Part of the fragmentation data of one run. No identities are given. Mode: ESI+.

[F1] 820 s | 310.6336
109.1077	0.08
121.1037	0.12
135.1434	0.12
137.1151	0.07
149.0903	0.12
151.1830	0.06
163.1759	0.08
177.1464	0.09
179.1767	0.09
191.1670	0.08
275.2295	0.92
276.1993	0.15
293.2321	1.00
294.2559	0.12

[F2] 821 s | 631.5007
349.1747	0.05
417.4183	0.15
467.2914	0.07
541.2548	0.06
587.3099	0.06
595.2589	0.19
595.4521	0.05
596.3852	0.09
601.2206	1.00
611.3499	0.08
612.2607	0.14
613.4009	0.20
614.3348	0.06
615.3380	0.05

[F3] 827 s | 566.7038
254.0757	0.04
341.2526	0.87
342.3043	0.14
359.1140	0.05
385.8222	0.05
386.2504	0.05
387.2364	1.00
387.7160	0.32
388.2004	0.63
388.7211	0.13
389.1734	0.06
417.1844	0.04
507.2385	0.08
509.2679	0.05

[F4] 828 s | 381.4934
124.1469	0.30
135.1157	0.36
215.2092	0.42
229.0963	0.60
265.2106	0.38
323.3031	0.34
330.2094	0.40
338.3559	0.36
339.1181	0.53
341.1052	0.45
363.2638	1.00
364.1696	0.42
364.3353	0.43
375.4595	0.50

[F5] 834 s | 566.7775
283.1233	0.08
296.3506	0.11
327.1606	0.17
341.2812	0.12
377.2853	0.09
387.2351	0.31
387.6866	0.09
435.3877	0.09
521.2469	0.17
547.4083	0.27
548.4855	0.14
550.3202	0.11
550.9034	0.12
551.3303	1.00

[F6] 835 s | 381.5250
202.9597	0.53
205.1616	0.49
229.1270	0.33
241.1243	0.39
245.1245	0.34
263.2131	0.46
269.1159	0.60
271.1937	0.54
289.9913	0.35
322.1467	0.53
338.2592	0.40
352.2595	0.48
358.3436	0.59
362.2193	1.00

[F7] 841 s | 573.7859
276.2639	0.18
277.2576	0.11
280.1918	0.22
281.2575	0.09
394.3101	0.14
510.3450	0.08
527.3430	0.17
529.3447	0.12
538.5052	0.52
539.4848	0.26
554.3826	0.10
555.3777	0.26
556.4484	1.00
557.4680	0.47

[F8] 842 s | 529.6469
273.0678	0.29
315.1969	0.52
355.2660	0.26
456.1593	0.28
482.3428	0.29
483.3095	0.65
485.2190	0.33
492.6805	1.00
509.5437	0.36
510.3317	0.65
511.3331	0.81
512.3901	0.53
513.4305	0.49
527.6384	0.27

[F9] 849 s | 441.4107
135.1098	0.30
189.1595	0.30
197.0736	0.35
198.0762	0.27
215.1375	0.34
323.2298	0.42
345.1890	0.42
353.1337	0.31
391.3270	0.27
408.3738	0.30
421.3704	0.38
422.2570	0.49
423.3026	0.97
424.3312	1.00

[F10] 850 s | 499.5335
449.2077	0.46
452.3987	0.52
453.2606	0.68
455.2677	0.64
461.3374	0.59
463.2806	0.65
480.1271	0.51
480.3806	0.76
481.2760	0.92
482.3147	0.62
483.3094	0.55
490.7796	0.46
491.0983	0.46
497.4621	1.00

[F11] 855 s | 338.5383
106.0560	0.03
107.0760	0.02
133.0595	0.03
134.0756	1.00
135.0629	0.06
167.9279	0.02
170.0742	0.03
226.1881	0.05
227.1156	0.03
252.0885	0.06
266.1101	0.26
267.1327	0.57
268.1221	0.10
281.0898	0.04

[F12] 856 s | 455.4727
187.9818	0.37
240.2301	0.30
242.1439	1.00
244.1523	0.68
287.1339	0.29
350.0878	0.26
372.2407	0.28
411.2844	0.31
415.2600	0.26
435.4555	0.26
436.2250	0.66
437.2767	0.65
438.3008	0.84
447.1779	0.39

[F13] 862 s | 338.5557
134.0888	1.00
184.1642	0.06
195.1366	0.06
210.0941	0.15
226.1496	0.14
237.1286	0.06
266.1556	0.22
267.1378	0.61
268.1656	0.07
280.0757	0.07
281.1317	0.13
282.2056	0.07
303.2749	0.10
321.3434	0.12

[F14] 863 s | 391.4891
112.9417	0.03
149.0005	1.00
150.0013	0.13
166.9924	0.25
259.8996	0.02
277.7333	0.03
279.1030	0.28
280.0495	0.06

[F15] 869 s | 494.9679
240.2674	0.08
242.1113	0.10
255.1333	0.09
268.2864	0.12
270.2778	1.00
271.2360	0.16
272.2513	0.06
298.3047	0.13
336.7416	0.06
405.0887	0.07
418.3019	0.06
447.4381	0.07
476.2898	0.06
479.3363	0.07

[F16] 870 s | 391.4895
148.9964	1.00
162.9936	0.05
167.0161	0.36
177.0845	0.07
250.1155	0.05
260.7931	0.09
265.2181	0.05
267.2193	0.06
279.0178	0.41
281.2083	0.05
289.1318	0.14
303.1652	0.05
307.1398	0.05
321.1481	0.07

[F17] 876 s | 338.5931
125.0948	0.05
135.0954	0.13
149.1077	0.11
163.1242	0.10
177.1500	0.08
191.1295	0.10
205.2005	0.07
212.1585	0.05
240.1983	0.07
254.1671	0.07
303.3004	0.97
304.3170	0.22
321.2939	1.00
322.2989	0.23

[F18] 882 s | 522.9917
268.2927	0.02
270.2866	0.71
271.2902	0.08
298.3170	1.00
299.2700	0.15
378.2406	0.03
481.4906	0.02

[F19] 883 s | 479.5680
197.0478	1.00
198.1908	0.10
224.2407	0.04
308.1780	0.05
350.1780	0.05
353.0530	0.06
382.2406	0.05
393.2722	0.07
430.2516	0.12
436.2894	0.08
461.1677	0.05
461.3827	0.11
462.3697	0.17
463.4021	0.06

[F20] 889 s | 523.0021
270.2947	0.86
271.3093	0.11
296.2408	0.03
298.3446	1.00
299.2787	0.17
300.2888	0.03
311.2427	0.02
339.1351	0.02
477.1932	0.02
504.3206	0.06
505.3320	0.20
506.4390	0.06
514.1788	0.03
515.2770	0.03

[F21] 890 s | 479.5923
197.0701	1.00
349.0960	0.12
405.2092	0.33
417.2841	0.09
433.2926	0.23
434.2896	0.20
435.2740	0.15
436.4494	0.12
444.3265	0.09
460.3135	0.26
461.2585	0.20
462.3861	0.42
463.3191	0.08
468.8033	0.12

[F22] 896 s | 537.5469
197.0240	0.17
213.0121	0.09
255.1108	1.00
256.0458	0.11
284.2323	0.03
298.2534	0.05
491.3700	0.22

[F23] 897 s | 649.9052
271.0533	0.08
313.2749	0.18
329.1431	0.11
371.1847	0.38
393.1902	0.19
477.3433	0.19
478.4014	0.06
489.2775	0.10
495.3690	1.00
496.3487	0.36
613.3931	0.46
614.4197	0.10
615.4600	0.11
631.2558	0.08

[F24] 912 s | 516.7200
292.0497	0.90
293.0286	0.32
405.1837	0.21
405.4246	0.34
409.1201	0.18
410.1748	0.62
410.6644	0.18
411.1802	0.32
415.2269	0.25
416.2302	0.18
457.7303	1.00
458.2655	0.72
458.7763	0.52
459.2642	0.32

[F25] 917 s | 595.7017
213.0277	0.03
255.1239	0.26
256.1009	0.06
271.1146	0.19
313.1633	1.00
314.1572	0.14
315.1663	0.03

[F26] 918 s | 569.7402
213.0554	0.05
255.1110	0.32
256.1259	0.03
257.0139	0.02
271.0849	0.21
272.1404	0.04
313.1510	1.00
314.1481	0.16

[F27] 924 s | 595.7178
213.0748	0.05
255.1040	0.23
256.0894	0.05
271.1265	0.19
272.2296	0.02
313.1379	1.00
314.2793	0.09
315.0958	0.03

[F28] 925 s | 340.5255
102.1062	0.98
111.0986	0.36
116.1044	0.67
130.0584	0.29
135.0898	0.30
186.1586	0.36
200.1385	0.53
214.2093	0.42
228.2165	0.55
242.2189	1.00
256.2227	0.43
257.1686	0.29
270.2879	0.49
284.2603	0.45

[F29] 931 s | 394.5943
134.0961	1.00
134.9531	0.06
135.1514	0.02
136.1250	0.02
251.1779	0.02
252.1353	0.03
282.2240	0.08
295.1155	0.02
322.2139	0.28
323.2133	0.48
336.2571	0.02

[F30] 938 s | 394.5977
120.0862	0.02
134.0699	1.00
135.1055	0.10
252.2222	0.03
282.1606	0.07
283.2302	0.02
308.2373	0.04
309.2076	0.03
322.2070	0.24
323.2091	0.37
324.1123	0.06

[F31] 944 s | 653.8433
271.0983	0.09
313.1868	0.39
314.1609	0.06
329.1401	0.26
330.1517	0.04
371.2045	1.00
372.1677	0.19
416.1278	0.03

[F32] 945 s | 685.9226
329.0844	0.17
371.2097	0.42
387.1676	0.21
394.4430	0.14
429.2578	1.00
489.3149	0.20
515.3804	0.23
527.2169	0.16
585.2948	0.17
613.3059	0.13
640.1968	0.15
667.5380	0.12
668.5555	0.15
669.4908	0.14

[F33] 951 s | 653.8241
271.1053	0.10
313.1287	0.37
314.1625	0.06
329.1659	0.22
371.1941	1.00
372.2156	0.15
373.2625	0.03
617.4880	0.03

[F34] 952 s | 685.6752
329.1404	0.16
330.1519	0.02
371.2102	0.36
372.2216	0.07
387.1872	0.21
388.2183	0.06
429.2375	1.00
430.2591	0.26
431.1914	0.05
515.3787	0.03
683.4473	0.03

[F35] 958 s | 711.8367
329.1418	0.12
330.1689	0.03
371.1926	0.38
372.2411	0.08
387.1793	0.26
388.2155	0.04
389.1793	0.02
429.2373	1.00
430.2216	0.28
431.2744	0.03

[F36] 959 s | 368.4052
130.1610	0.86
131.1692	0.09
158.1246	0.02
177.0038	0.34
200.2070	0.02
228.9547	0.06
256.1972	0.11
266.1779	0.02
312.2900	1.00
313.2636	0.16
320.9295	0.04

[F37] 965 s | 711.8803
329.1883	0.10
330.1389	0.04
371.2252	0.39
372.2164	0.09
387.2098	0.18
388.2354	0.05
429.2375	1.00
430.2742	0.22

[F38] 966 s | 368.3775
130.1752	0.11
176.9917	1.00
177.9754	0.06
229.0949	0.11
267.2219	0.03
312.3133	0.12
324.3788	0.04
351.1786	0.02

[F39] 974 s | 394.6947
130.0941	0.09
134.0697	1.00
135.0952	0.11
268.1168	0.09
269.1364	0.07
282.2086	0.20
283.1244	0.07
308.1442	0.08
311.1918	0.07
322.2148	0.27
323.2289	0.43
324.2867	0.11
375.2764	0.05
377.2412	0.08

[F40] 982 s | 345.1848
187.1307	0.13
189.1209	0.22
191.1479	0.19
201.1736	0.10
203.1157	0.09
237.1249	0.09
239.1067	0.11
253.0884	0.12
267.1158	0.16
277.1725	0.15
295.1700	1.00
309.1732	0.09
313.1744	0.40
327.1795	0.99

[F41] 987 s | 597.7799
213.1223	0.05
255.1016	0.34
256.0883	0.02
271.0560	0.21
272.0924	0.03
313.1461	1.00
314.2228	0.18
315.1528	0.03
551.3793	0.02
578.3278	0.05
579.3606	0.05

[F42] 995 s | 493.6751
269.1246	0.16
270.0932	0.02
381.2486	1.00
382.2451	0.23
383.1770	0.03

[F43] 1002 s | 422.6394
134.0808	0.54
135.0482	0.06
148.0791	0.11
195.0698	0.04
252.1330	0.07
260.2722	0.04
296.2061	0.18
322.2451	0.12
323.2516	0.04
336.2359	1.00
337.2209	0.41
338.2718	0.06
350.3008	0.06
377.2257	0.05

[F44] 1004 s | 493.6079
171.0103	0.07
269.0458	0.13
381.2174	1.00
382.2100	0.20
383.2257	0.06
433.3580	0.06
447.3303	0.09
473.4612	0.06
474.4077	0.16
475.2895	0.09
476.3358	0.09
477.3653	0.11
478.2777	0.06
484.2024	0.06

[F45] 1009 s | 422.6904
134.0991	0.33
135.0983	0.04
148.1377	0.10
162.1156	0.02
176.0394	0.02
296.1649	0.07
297.2244	0.04
322.2079	0.09
336.2527	1.00
337.2675	0.41
338.2885	0.07
350.2685	0.11
351.2327	0.06
364.3403	0.02

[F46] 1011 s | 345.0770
147.0650	0.07
177.1758	0.07
189.1364	0.17
191.2009	0.17
201.1384	0.09
203.1113	0.15
235.1084	0.09
267.1987	0.17
271.1705	0.10
277.2369	0.17
295.1673	0.95
313.1913	0.56
325.2064	0.10
327.1411	1.00

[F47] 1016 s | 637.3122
295.1445	0.05
311.2166	0.04
339.3054	0.10
353.2064	0.21
354.2790	0.04
497.3837	1.00
498.3789	0.24
499.3919	0.06
593.3964	0.32
594.3511	0.09
601.4568	0.16
602.3504	0.05
620.2333	0.05
635.2964	0.05

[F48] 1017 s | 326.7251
184.1154	0.06
186.2018	1.00
187.2159	0.12
295.1630	0.04

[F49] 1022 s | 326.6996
155.0218	0.02
184.1719	0.05
186.1809	1.00
187.1862	0.14
252.9730	0.03
264.0220	0.02
269.0674	0.02
284.2846	0.04
295.0334	0.04
307.0844	0.02

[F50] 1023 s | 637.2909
311.1234	0.09
313.2944	0.11
339.2933	0.46
340.2180	0.08
353.2227	0.27
497.3852	1.00
498.4186	0.32
504.7598	0.07
593.3397	0.38
594.4116	0.13
599.4661	0.09
601.4458	0.18
617.3792	0.07
635.5088	0.15

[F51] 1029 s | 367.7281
135.1291	0.02
163.0443	0.02
176.9820	1.00
178.0407	0.12
229.0892	0.10
267.1628	0.08
268.0083	0.03
349.2087	0.04

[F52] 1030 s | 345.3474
185.0939	0.08
187.0999	0.10
189.1300	0.14
191.1405	0.23
235.1146	0.13
237.1023	0.11
267.2240	0.13
277.1686	0.15
285.2013	0.09
295.1500	0.86
296.0842	0.09
313.1721	0.45
327.1552	1.00
328.1602	0.10

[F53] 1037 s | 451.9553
134.0747	0.37
190.1422	0.70
191.1193	0.12
210.0608	0.12
266.0941	0.11
306.2258	0.34
307.2248	0.11
322.2325	1.00
323.2211	0.34
338.2346	0.16
378.2968	0.18
379.3212	0.15
394.3431	0.12
450.3496	0.12

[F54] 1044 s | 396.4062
130.1740	0.62
131.1625	0.04
134.0550	0.08
144.1847	0.03
158.1406	0.02
284.2841	0.06
323.2780	0.04
340.3205	1.00
341.3574	0.21
342.4020	0.03
349.1396	0.03
377.1719	0.03
394.3183	0.05

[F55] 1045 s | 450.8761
134.0387	0.82
135.0717	0.26
190.1561	0.92
210.1366	0.29
306.1735	0.82
312.3295	0.54
321.0756	0.25
322.1639	1.00
323.1750	0.25
378.3562	0.38
379.3523	0.35
399.2798	0.25
401.3073	0.25
432.3959	0.38

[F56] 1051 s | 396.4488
134.0967	0.39
135.0725	0.05
269.1581	0.05
284.2341	0.10
297.0655	0.06
311.1341	0.08
322.2293	0.09
323.2390	0.27
324.2677	0.07
340.3347	1.00
341.3277	0.33
349.2455	0.11
378.2834	0.06
394.3090	0.33

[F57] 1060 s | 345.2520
187.1249	0.08
189.1057	0.15
191.1382	0.20
205.0969	0.08
235.1356	0.15
239.0949	0.08
253.1060	0.10
267.1761	0.12
277.1343	0.12
285.1915	0.11
295.1428	0.88
313.1740	0.59
327.1950	1.00
328.1853	0.10

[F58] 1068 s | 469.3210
299.2206	0.29
300.2365	0.31
327.1850	0.33
328.1689	0.48
335.0989	0.24
337.1362	0.72
339.1473	1.00
340.0635	0.30
341.1204	0.24
385.1777	0.39
399.1926	0.20
420.2300	0.35
432.8192	0.19
433.7548	0.23

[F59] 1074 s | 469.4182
300.1963	0.44
335.1484	0.22
337.1157	0.46
338.1643	0.24
339.1283	1.00
341.1881	0.38
378.1686	0.25
385.1811	0.33
392.2418	0.28
406.7162	0.21
412.2006	0.27
413.2638	0.27
420.7632	0.20
441.2180	0.28

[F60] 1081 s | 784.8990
503.3419	0.37
527.3278	0.37
529.3173	0.39
599.4078	1.00
600.4436	0.39
601.4340	0.41
721.8670	0.37
737.9776	0.39
758.5089	0.26
773.3574	0.32
774.8907	0.36
778.1158	0.32
778.5194	0.38
783.1181	0.37

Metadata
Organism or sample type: Fungi
Mass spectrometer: amaZon X
Study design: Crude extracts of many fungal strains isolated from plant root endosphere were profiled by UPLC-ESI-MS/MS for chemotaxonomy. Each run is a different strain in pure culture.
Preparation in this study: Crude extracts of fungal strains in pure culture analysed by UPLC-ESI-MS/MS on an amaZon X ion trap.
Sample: material: crude extract of pure fungal culture; method: UPLC-ESI-MS/MS, amaZon X; setting: root endosphere isolate
Data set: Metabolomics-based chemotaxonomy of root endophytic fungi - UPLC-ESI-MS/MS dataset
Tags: Endophytes, Fungi
MassIVE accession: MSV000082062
